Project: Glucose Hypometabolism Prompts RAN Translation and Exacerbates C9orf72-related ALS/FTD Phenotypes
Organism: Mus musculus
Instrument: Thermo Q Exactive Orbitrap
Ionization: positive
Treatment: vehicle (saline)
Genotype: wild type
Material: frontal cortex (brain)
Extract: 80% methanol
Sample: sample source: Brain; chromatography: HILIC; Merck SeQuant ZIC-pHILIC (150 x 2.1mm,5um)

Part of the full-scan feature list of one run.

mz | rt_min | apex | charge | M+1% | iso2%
158.117 | 5.87 | 2.9e6 | 1 | 10 | -
150.091 | 5.87 | 6.3e5 | - | - | -
83.060 | 5.89 | 4.2e6 | - | - | -
81.044 | 5.93 | 1.5e6 | - | - | -
102.127 | 5.93 | 1.3e6 | 1 | 6 | -
118.086 | 5.93 | 1.1e6 | 1 | 6 | -
105.042 | 5.93 | 6.4e5 | - | - | -
95.060 | 5.93 | 5.9e5 | - | - | -
241.153 | 5.95 | 6.0e6 | 1 | 13 | 1
138.054 | 5.95 | 1.4e6 | 1 | 8 | -
143.081 | 5.95 | 8.9e5 | 1 | 7 | -
340.135 | 5.98 | 9.3e5 | 1 | 12 | -
234.076 | 6.00 | 1.1e6 | 1 | 8 | 4
229.154 | 6.02 | 2.3e6 | 1 | 11 | -
104.070 | 6.04 | 9.0e5 | 1 | 5 | -
291.043 | 6.04 | 5.9e5 | 1 | 8 | 9
171.112 | 6.06 | 1.1e6 | 1 | 8 | -
139.049 | 6.10 | 7.0e5 | 1 | 7 | -
116.106 | 6.12 | 9.7e5 | - | - | -
102.066 | 6.12 | 8.0e5 | 1 | 3 | -
203.124 | 6.12 | 5.6e5 | 1 | 7 | -
238.104 | 6.15 | 3.7e6 | 1 | 8 | 8
166.122 | 6.15 | 1.3e6 | - | - | -
83.060 | 6.17 | 3.9e6 | - | - | -
210.148 | 6.17 | 6.6e5 | - | - | -
137.045 | 6.21 | 7.0e7 | 1 | 6 | -
159.027 | 6.21 | 1.7e7 | 1 | 6 | -
175.001 | 6.21 | 4.5e6 | 1 | 5 | 7
200.053 | 6.21 | 4.2e6 | 1 | 8 | -
271.073 | 6.21 | 2.5e6 | 1 | 12 | 5
178.072 | 6.21 | 1.3e6 | 1 | 9 | -
273.083 | 6.21 | 1.2e6 | 1 | 11 | -
138.042 | 6.21 | 1.1e6 | 1 | 5 | -
295.065 | 6.23 | 6.5e6 | 1 | 11 | 1
181.009 | 6.25 | 7.1e5 | 1 | 6 | -
195.098 | 6.31 | 1.4e6 | 1 | 8 | -
81.044 | 6.31 | 1.3e6 | - | - | -
116.106 | 6.31 | 1.1e6 | 1 | 7 | -
182.080 | 6.38 | 1.3e6 | 1 | 10 | -
102.066 | 6.40 | 7.7e5 | 1 | 4 | -
202.154 | 6.46 | 5.2e5 | 1 | 10 | -
144.101 | 6.49 | 3.8e6 | 1 | 8 | -
178.122 | 6.49 | 3.8e6 | - | - | -
262.164 | 6.55 | 2.5e6 | 1 | 13 | 1
76.075 | 6.57 | 1.4e6 | - | - | -
196.080 | 6.60 | 2.1e6 | 1 | 5 | -
185.164 | 6.60 | 9.9e5 | 1 | 12 | -
118.086 | 6.60 | 7.6e5 | - | - | -
166.086 | 6.62 | 2.0e7 | 1 | 10 | -
120.080 | 6.62 | 4.1e6 | 1 | 9 | -
196.132 | 6.64 | 6.8e6 | 1 | 12 | -
118.122 | 6.64 | 2.2e6 | - | - | -
76.075 | 6.64 | 2.1e6 | 1 | 3 | -
136.075 | 6.66 | 1.1e6 | - | - | -
114.091 | 6.68 | 1.4e6 | - | - | -
268.103 | 6.68 | 9.5e5 | 1 | 11 | -
83.060 | 6.72 | 4.2e6 | - | - | -
118.122 | 6.72 | 4.1e6 | - | - | -
204.130 | 6.74 | 1.4e6 | - | - | -
205.120 | 6.74 | 8.8e5 | - | - | -
204.135 | 6.74 | 7.6e5 | - | - | -
114.091 | 6.76 | 1.2e6 | - | - | -
204.122 | 6.78 | 2.7e8 | 1 | 10 | 1
86.096 | 6.81 | 1.6e6 | 1 | 6 | -
132.101 | 6.83 | 2.7e7 | 1 | 6 | -
227.085 | 6.83 | 8.1e6 | 1 | 5 | -
163.132 | 6.83 | 3.5e6 | - | - | -
173.128 | 6.83 | 9.2e5 | 1 | 11 | -
243.059 | 6.83 | 7.7e5 | - | - | -
136.061 | 6.83 | 7.5e5 | - | - | -
205.103 | 6.85 | 8.2e5 | 1 | 5 | -
136.075 | 6.87 | 4.1e6 | 1 | 9 | -
152.106 | 6.89 | 2.8e6 | 1 | 10 | -
291.068 | 6.97 | 9.2e6 | 1 | 11 | 1
307.042 | 6.97 | 2.5e6 | 1 | 11 | 7
332.095 | 6.97 | 2.0e6 | 1 | 14 | 1
114.091 | 6.97 | 1.2e6 | - | - | -
102.091 | 6.97 | 7.3e5 | 1 | 5 | -
118.086 | 6.99 | 9.3e7 | 1 | 5 | -
220.117 | 6.99 | 5.0e6 | 1 | 9 | -
83.060 | 6.99 | 4.2e6 | - | - | -
559.148 | 6.99 | 1.8e6 | 1 | 25 | 5
242.099 | 6.99 | 1.5e6 | 1 | 10 | -
269.087 | 7.01 | 1.7e7 | 1 | 11 | 1
176.139 | 7.01 | 9.6e6 | 1 | 8 | 7
130.158 | 7.01 | 1.4e6 | - | - | -
81.044 | 7.01 | 1.3e6 | - | - | -
137.045 | 7.03 | 2.8e7 | 1 | 0 | -
423.132 | 7.03 | 2.1e6 | 1 | 14 | 2
537.166 | 7.03 | 1.3e6 | 1 | 23 | 5
151.086 | 7.03 | 6.0e5 | - | - | -
178.071 | 7.03 | 5.6e5 | - | - | -
138.048 | 7.05 | 1.5e6 | 1 | 8 | -
327.139 | 7.05 | 1.4e6 | 1 | 15 | -
245.148 | 7.05 | 6.8e5 | 1 | 10 | -
248.148 | 7.09 | 4.5e6 | 1 | 11 | -
83.060 | 7.09 | 4.2e6 | - | - | -
130.159 | 7.09 | 1.4e6 | - | - | -
401.151 | 7.09 | 1.2e6 | 1 | 12 | -
119.089 | 7.11 | 1.4e6 | - | - | -
